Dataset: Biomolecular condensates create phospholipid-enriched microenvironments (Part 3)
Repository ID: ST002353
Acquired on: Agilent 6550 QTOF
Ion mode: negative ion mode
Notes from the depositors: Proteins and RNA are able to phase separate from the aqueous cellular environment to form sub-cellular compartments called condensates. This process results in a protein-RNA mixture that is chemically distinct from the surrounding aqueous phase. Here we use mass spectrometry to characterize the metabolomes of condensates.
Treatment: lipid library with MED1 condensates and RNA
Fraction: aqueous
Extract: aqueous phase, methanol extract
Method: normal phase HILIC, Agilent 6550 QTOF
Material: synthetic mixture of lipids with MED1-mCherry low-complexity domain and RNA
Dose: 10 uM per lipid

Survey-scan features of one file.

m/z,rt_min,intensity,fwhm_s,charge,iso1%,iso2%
653.241,1.32,6.8e4,6,1,30,-
625.213,1.32,6.2e4,5,1,26,-
653.298,1.32,5.6e4,7,1,37,-
218.986,1.32,5.0e4,7,-,-,-
196.982,1.32,4.9e4,6,-,-,-
426.083,1.34,2.2e6,5,1,15,6
801.984,1.34,7.5e5,6,1,19,12
777.372,1.34,1.7e5,5,1,44,11
463.099,1.34,1.3e5,16,1,21,-
155.071,1.34,7.7e4,6,-,-,-
522.321,1.34,5.6e4,7,1,39,-
698.286,1.35,2.6e5,7,1,39,9
919.330,1.37,4.6e5,7,1,56,47
671.267,1.37,1.8e5,7,1,36,36
774.965,1.37,8.7e4,8,1,19,42
57.975,1.37,6.6e4,7,-,-,-
183.005,1.37,6.4e4,6,-,-,-
422.229,1.37,5.6e4,4,-,-,-
447.137,1.37,5.6e4,5,-,-,-
153.869,1.37,5.6e4,22,-,-,-
273.097,1.37,5.4e4,6,-,-,-
388.156,1.39,1.9e6,5,1,25,4
451.151,1.39,6.4e5,5,1,26,5
404.150,1.39,2.4e5,6,1,28,-
835.294,1.39,8.3e4,6,1,46,45
233.155,1.39,7.7e4,6,-,-,-
257.133,1.39,5.0e4,4,-,-,-
334.000,1.40,6.3e4,9,-,-,-
443.199,1.42,2.5e5,7,1,29,36
283.080,1.42,1.7e5,7,-,-,-
269.065,1.42,1.3e5,6,1,18,-
453.235,1.42,1.1e5,6,-,-,-
519.251,1.42,1.1e5,7,1,36,39
561.488,1.42,6.8e4,4,-,-,-
284.089,1.42,5.1e4,6,-,-,-
415.007,1.42,5.0e4,9,-,-,-
283.265,1.44,8.7e5,4,1,20,-
281.249,1.44,2.9e5,4,-,-,-
393.277,1.44,2.4e5,8,1,25,34
319.240,1.44,2.0e5,4,1,21,33
390.239,1.44,1.4e5,7,1,27,-
426.216,1.44,1.1e5,7,1,28,35
317.225,1.44,8.3e4,4,-,-,-
519.180,1.44,7.3e4,8,1,33,41
285.060,1.44,5.0e4,10,-,-,-
410.222,1.45,3.9e6,8,1,21,31
437.241,1.45,2.3e6,7,1,23,4
61.988,1.45,2.0e6,11,-,-,-
255.233,1.45,1.5e6,4,1,15,-
170.998,1.45,2.1e5,35,-,-,-
171.011,1.45,1.4e5,6,-,-,-
279.233,1.45,8.9e4,4,-,-,-
372.304,1.47,4.8e5,8,1,24,36
227.202,1.47,2.3e5,4,-,-,-
242.176,1.47,1.4e5,8,1,15,-
353.065,1.47,1.1e5,6,-,-,-
154.015,1.47,7.2e4,7,-,-,-
380.084,1.47,5.3e4,5,-,-,-
297.243,1.47,5.1e4,4,-,-,-
655.201,1.48,1.1e5,7,1,35,46
404.293,1.48,1.1e5,14,1,26,-
458.239,1.48,8.7e4,4,-,-,-
333.220,1.48,8.6e4,4,-,-,-
335.230,1.48,7.3e4,3,-,-,-
293.177,1.50,3.3e5,4,1,16,-
269.140,1.50,3.0e5,5,1,16,-
448.174,1.50,1.2e5,6,1,29,13
329.153,1.50,1.2e5,4,-,-,-
345.148,1.50,9.1e4,6,1,24,36
356.172,1.50,5.2e4,4,-,-,-
421.148,1.52,1.1e6,6,1,24,36
309.171,1.52,2.6e5,5,1,18,-
388.298,1.52,1.3e5,6,1,26,33
136.892,1.52,1.2e5,67,-,-,-
561.159,1.52,1.1e5,6,1,25,45
353.199,1.52,7.2e4,7,-,-,-
121.030,1.52,6.6e4,7,-,-,-
601.192,1.53,1.4e5,6,1,29,42
253.145,1.53,1.4e5,6,-,-,-
173.118,1.53,9.0e4,4,-,-,-
289.121,1.53,8.6e4,7,1,22,-
209.155,1.53,5.3e4,5,-,-,-
324.061,1.53,4.7e4,7,-,-,-
413.095,1.55,1.1e6,10,1,17,10
465.170,1.55,1.3e5,7,1,31,41
352.213,1.55,1.2e5,4,-,-,-
673.193,1.55,1.2e5,7,1,35,45
437.141,1.55,1.1e5,7,1,28,35
397.100,1.55,7.7e4,7,1,20,-
406.305,1.55,6.9e4,5,1,26,30
420.288,1.55,6.5e4,10,-,-,-
153.005,1.57,8.1e5,5,1,6,9
188.982,1.57,6.1e5,4,-,-,-
190.979,1.57,2.5e5,5,-,-,-
471.136,1.57,9.7e4,12,1,25,18
307.094,1.57,6.7e4,8,-,-,-
255.087,1.58,5.4e4,14,-,-,-
619.183,1.60,2.7e5,5,1,33,46
605.156,1.60,1.8e5,15,1,26,8
323.091,1.60,1.1e5,7,1,17,40
755.203,1.60,1.1e5,6,1,38,53
183.067,1.60,1.0e5,7,-,-,-
365.137,1.60,9.9e4,7,-,-,-
259.082,1.60,9.7e4,10,-,-,-
646.201,1.60,9.0e4,5,1,32,-
307.028,1.60,7.1e4,5,-,-,-
259.024,1.60,5.5e4,5,-,-,-
313.066,1.62,1.5e5,66,1,15,-
565.190,1.62,1.2e5,6,1,28,49
449.107,1.62,8.2e4,7,-,-,-
315.108,1.62,5.5e4,19,-,-,-
186.967,1.63,3.1e6,6,1,5,40
34.968,1.63,8.0e5,8,-,-,-
59.013,1.63,4.3e5,6,-,-,-
36.965,1.63,3.4e5,8,-,-,-
211.011,1.63,2.8e5,4,-,-,-
241.108,1.63,1.0e5,7,-,-,-
190.960,1.63,9.5e4,5,-,-,-
383.084,1.63,7.7e4,8,1,19,-
273.096,1.63,6.5e4,40,1,21,-
381.130,1.63,5.4e4,6,-,-,-
273.132,1.63,4.8e4,34,-,-,-
377.087,1.65,5.6e5,5,1,16,44
288.014,1.65,3.7e5,5,-,-,-
365.982,1.65,2.9e5,5,-,-,-
290.011,1.65,1.6e5,5,-,-,-
435.128,1.65,1.6e5,5,1,20,-
245.067,1.65,8.8e4,10,-,-,-
218.992,1.65,6.8e4,4,-,-,-
431.096,1.65,6.4e4,7,-,-,-
367.980,1.65,5.7e4,6,-,-,-
337.107,1.65,4.9e4,6,-,-,-
338.963,1.67,3.6e6,4,1,10,45
214.988,1.67,4.4e5,4,-,-,-
396.020,1.67,3.2e5,4,-,-,-
274.983,1.67,2.3e5,4,-,-,-
342.956,1.67,2.2e5,4,-,-,-
547.180,1.67,1.9e5,5,-,-,-
216.986,1.67,1.6e5,4,-,-,-
549.177,1.67,8.6e4,4,-,-,-
311.025,1.67,6.6e4,5,-,-,-
411.159,1.68,3.6e5,3,-,-,-
641.099,1.68,3.0e5,4,-,-,-
301.034,1.68,2.4e5,4,-,-,-
343.135,1.68,1.4e5,4,-,-,-
289.128,1.68,6.1e4,6,-,-,-
170.083,1.70,1.9e5,4,-,-,-
304.010,1.70,1.3e5,3,-,-,-
291.086,1.72,2.4e7,48,1,19,3
305.099,1.72,1.0e5,46,-,-,-
247.092,1.72,9.2e4,33,-,-,-
273.072,1.72,8.1e4,17,-,-,-
170.058,1.72,6.8e4,15,-,-,-
433.077,1.73,1.4e5,6,-,-,-
435.074,1.73,6.0e4,14,-,-,-
215.065,1.73,5.3e4,51,-,-,-
246.005,1.73,5.1e4,15,-,-,-
571.165,1.81,1.2e5,6,-,-,-
863.255,1.83,5.8e4,5,-,-,-
198.955,1.83,5.1e4,12,-,-,-
330.919,1.85,2.1e5,12,1,25,43
231.087,1.85,1.5e5,25,-,-,-
258.921,1.85,1.1e5,13,-,-,-
203.057,1.85,6.0e4,26,-,-,-
290.099,1.85,5.5e4,39,-,-,-
329.922,1.85,4.8e4,9,-,-,-
312.909,1.86,2.0e5,13,1,25,46
336.898,1.88,8.1e4,9,-,-,-
286.912,1.88,7.7e4,24,-,-,-
200.990,1.90,1.8e5,39,-,-,-
172.958,1.90,8.6e4,22,-,-,-
208.935,1.92,1.8e6,20,-,-,-
210.932,1.92,7.0e5,22,-,-,-
165.020,1.92,3.4e5,13,1,11,-
209.935,1.92,1.8e5,20,-,-,-
121.030,1.92,6.9e4,13,-,-,-
211.932,1.92,6.3e4,22,-,-,-
212.930,1.92,5.0e4,22,-,-,-
369.059,1.93,5.5e4,23,-,-,-
130.957,1.95,9.0e4,20,-,-,-
351.050,1.95,6.6e4,21,-,-,-
215.092,1.95,6.5e4,32,-,-,-
253.145,1.95,5.1e4,18,-,-,-
326.031,1.96,3.8e5,20,1,21,-
134.895,1.96,3.3e5,68,-,-,-
245.103,1.96,2.4e5,23,1,13,-
234.005,1.96,1.9e5,23,-,-,-
233.155,1.96,8.3e4,31,-,-,-
417.072,1.96,7.3e4,21,-,-,-
143.072,1.96,6.7e4,21,-,-,-
190.015,1.96,6.5e4,23,-,-,-
345.149,1.96,6.0e4,48,-,-,-
187.062,1.96,5.9e4,25,-,-,-
154.966,1.98,2.3e5,15,-,-,-
138.020,1.98,1.1e5,23,-,-,-
184.020,1.98,7.3e4,13,-,-,-
282.042,1.98,4.7e4,25,-,-,-
217.072,1.98,4.7e4,24,-,-,-
182.023,2.00,2.1e5,14,-,-,-
173.048,2.01,8.9e4,37,-,-,-
